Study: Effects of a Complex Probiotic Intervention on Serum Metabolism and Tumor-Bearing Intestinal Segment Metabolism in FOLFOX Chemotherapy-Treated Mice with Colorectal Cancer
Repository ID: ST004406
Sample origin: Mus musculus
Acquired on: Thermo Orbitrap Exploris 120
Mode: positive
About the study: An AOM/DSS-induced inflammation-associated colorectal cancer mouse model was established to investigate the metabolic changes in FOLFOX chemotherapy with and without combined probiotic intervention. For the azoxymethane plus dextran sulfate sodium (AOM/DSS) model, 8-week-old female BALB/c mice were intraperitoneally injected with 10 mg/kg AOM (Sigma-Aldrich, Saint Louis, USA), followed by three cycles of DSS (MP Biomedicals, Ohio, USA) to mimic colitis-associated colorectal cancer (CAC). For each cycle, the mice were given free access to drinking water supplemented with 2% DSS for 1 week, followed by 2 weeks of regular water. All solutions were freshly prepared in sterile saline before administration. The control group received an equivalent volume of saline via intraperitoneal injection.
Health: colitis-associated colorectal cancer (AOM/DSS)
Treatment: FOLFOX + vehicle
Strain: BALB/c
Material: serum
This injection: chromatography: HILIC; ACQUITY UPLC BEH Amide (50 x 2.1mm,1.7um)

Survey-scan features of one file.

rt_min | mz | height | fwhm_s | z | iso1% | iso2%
2.51 | 286.165 | 8.7e4 | 3 | - | - | -
2.51 | 546.283 | 8.2e4 | 11 | - | - | -
2.53 | 643.286 | 2.4e6 | 2 | 1 | 30 | -
2.53 | 627.293 | 7.8e5 | 2 | - | - | -
2.53 | 645.301 | 4.4e5 | 3 | - | - | -
2.53 | 129.066 | 4.1e5 | 30 | - | - | -
2.53 | 163.050 | 2.4e5 | 32 | - | - | -
2.53 | 168.077 | 1.3e5 | 9 | - | - | -
2.53 | 315.134 | 1.3e5 | 3 | - | - | -
2.53 | 98.071 | 1.2e5 | 32 | - | - | -
2.53 | 238.105 | 1.2e5 | 4 | - | - | -
2.53 | 104.992 | 1.2e5 | 17 | - | - | -
2.53 | 362.200 | 9.6e4 | 3 | - | - | -
2.53 | 282.191 | 9.0e4 | 4 | - | - | -
2.53 | 198.124 | 7.8e4 | 30 | - | - | -
2.53 | 106.086 | 7.4e4 | 21 | - | - | -
2.53 | 103.087 | 7.3e4 | 13 | - | - | -
2.53 | 580.356 | 5.7e4 | 6 | - | - | -
2.54 | 601.335 | 2.3e6 | 3 | - | - | -
2.54 | 563.336 | 2.3e6 | 3 | 1 | 30 | -
2.54 | 659.258 | 1.4e6 | 2 | - | - | -
2.54 | 361.274 | 1.2e6 | 2 | - | - | -
2.54 | 220.108 | 1.1e6 | 6 | 1 | 13 | -
2.54 | 127.098 | 8.6e5 | 16 | 1 | 6 | 26
2.54 | 244.154 | 7.6e5 | 4 | 1 | 13 | -
2.54 | 110.071 | 5.6e5 | 29 | - | - | -
2.54 | 256.097 | 5.1e5 | 4 | 1 | 19 | -
2.54 | 191.085 | 4.9e5 | 3 | - | - | -
2.54 | 122.081 | 4.7e5 | 24 | - | - | -
2.54 | 376.269 | 4.1e5 | 2 | - | - | -
2.54 | 165.066 | 3.6e5 | 23 | - | - | -
2.54 | 89.071 | 2.6e5 | 13 | - | - | -
2.54 | 237.098 | 2.4e5 | 6 | - | - | -
2.54 | 136.062 | 2.3e5 | 20 | - | - | -
2.54 | 102.091 | 2.2e5 | 33 | - | - | -
2.54 | 205.061 | 2.2e5 | 9 | - | - | -
2.54 | 127.050 | 1.6e5 | 4 | - | - | -
2.54 | 382.166 | 1.6e5 | 3 | - | - | -
2.54 | 473.027 | 1.4e5 | 3 | - | - | -
2.54 | 315.109 | 1.3e5 | 4 | - | - | -
2.54 | 84.081 | 1.3e5 | 32 | - | - | -
2.54 | 207.077 | 8.3e4 | 10 | - | - | -
2.54 | 246.134 | 7.9e4 | 24 | - | - | -
2.54 | 228.027 | 7.8e4 | 4 | - | - | -
2.54 | 166.107 | 7.5e4 | 4 | - | - | -
2.54 | 105.066 | 7.4e4 | 22 | - | - | -
2.54 | 117.102 | 7.0e4 | 14 | - | - | -
2.54 | 141.102 | 6.2e4 | 9 | - | - | -
2.54 | 234.087 | 6.2e4 | 7 | - | - | -
2.54 | 490.265 | 6.2e4 | 3 | - | - | -
2.54 | 175.985 | 5.9e4 | 11 | - | - | -
2.54 | 252.207 | 5.8e4 | 12 | - | - | -
2.54 | 506.278 | 5.7e4 | 24 | - | - | -
2.54 | 124.051 | 5.5e4 | 19 | - | - | -
2.55 | 74.071 | 9.0e5 | 3 | - | - | -
2.55 | 360.184 | 7.4e5 | 4 | 1 | 20 | -
2.55 | 238.165 | 3.6e5 | 3 | - | - | -
2.55 | 144.138 | 1.5e5 | 32 | - | - | -
2.55 | 141.139 | 1.2e5 | 30 | - | - | -
2.55 | 139.062 | 9.7e4 | 27 | - | - | -
2.55 | 142.086 | 9.1e4 | 10 | - | - | -
2.55 | 206.069 | 5.8e4 | 9 | - | - | -
2.55 | 112.052 | 5.5e4 | 11 | - | - | -
2.56 | 192.102 | 9.5e5 | 3 | - | - | -
2.56 | 89.035 | 6.2e5 | 6 | - | - | -
2.56 | 194.139 | 4.5e5 | 3 | - | - | -
2.56 | 112.062 | 2.2e5 | 5 | - | - | -
2.56 | 284.099 | 2.1e5 | 3 | - | - | -
2.56 | 104.071 | 1.9e5 | 33 | - | - | -
2.56 | 231.091 | 1.5e5 | 4 | - | - | -
2.56 | 324.180 | 9.2e4 | 3 | - | - | -
2.56 | 326.195 | 7.8e4 | 4 | - | - | -
2.56 | 146.980 | 7.8e4 | 16 | - | - | -
2.56 | 200.128 | 6.2e4 | 4 | - | - | -
2.56 | 159.113 | 5.5e4 | 14 | - | - | -
2.57 | 579.293 | 1.4e6 | 3 | 1 | 31 | -
2.57 | 175.119 | 1.4e6 | 3 | 1 | 6 | -
2.57 | 322.055 | 1.3e6 | 3 | - | - | -
2.57 | 597.303 | 9.1e5 | 3 | - | - | -
2.57 | 103.054 | 6.5e5 | 3 | - | - | -
2.57 | 307.044 | 5.3e5 | 3 | - | - | -
2.57 | 158.118 | 4.5e5 | 3 | - | - | -
2.57 | 306.081 | 4.4e5 | 3 | - | - | -
2.57 | 149.060 | 4.1e5 | 2 | - | - | -
2.57 | 203.082 | 3.7e5 | 6 | - | - | -
2.57 | 619.286 | 3.6e5 | 3 | 1 | 26 | -
2.57 | 290.160 | 3.6e5 | 2 | - | - | -
2.57 | 260.053 | 3.5e5 | 3 | - | - | -
2.57 | 107.049 | 3.4e5 | 32 | - | - | -
2.57 | 304.044 | 3.0e5 | 3 | - | - | -
2.57 | 131.049 | 2.5e5 | 3 | - | - | -
2.57 | 375.098 | 2.5e5 | 5 | - | - | -
2.57 | 359.124 | 2.0e5 | 4 | - | - | -
2.57 | 233.152 | 1.9e5 | 2 | - | - | -
2.57 | 302.064 | 1.8e5 | 3 | - | - | -
2.57 | 114.055 | 1.8e5 | 3 | - | - | -
2.57 | 191.081 | 1.6e5 | 3 | - | - | -
2.57 | 167.083 | 1.6e5 | 3 | - | - | -
2.57 | 156.077 | 1.5e5 | 6 | - | - | -
2.57 | 254.136 | 1.5e5 | 2 | - | - | -
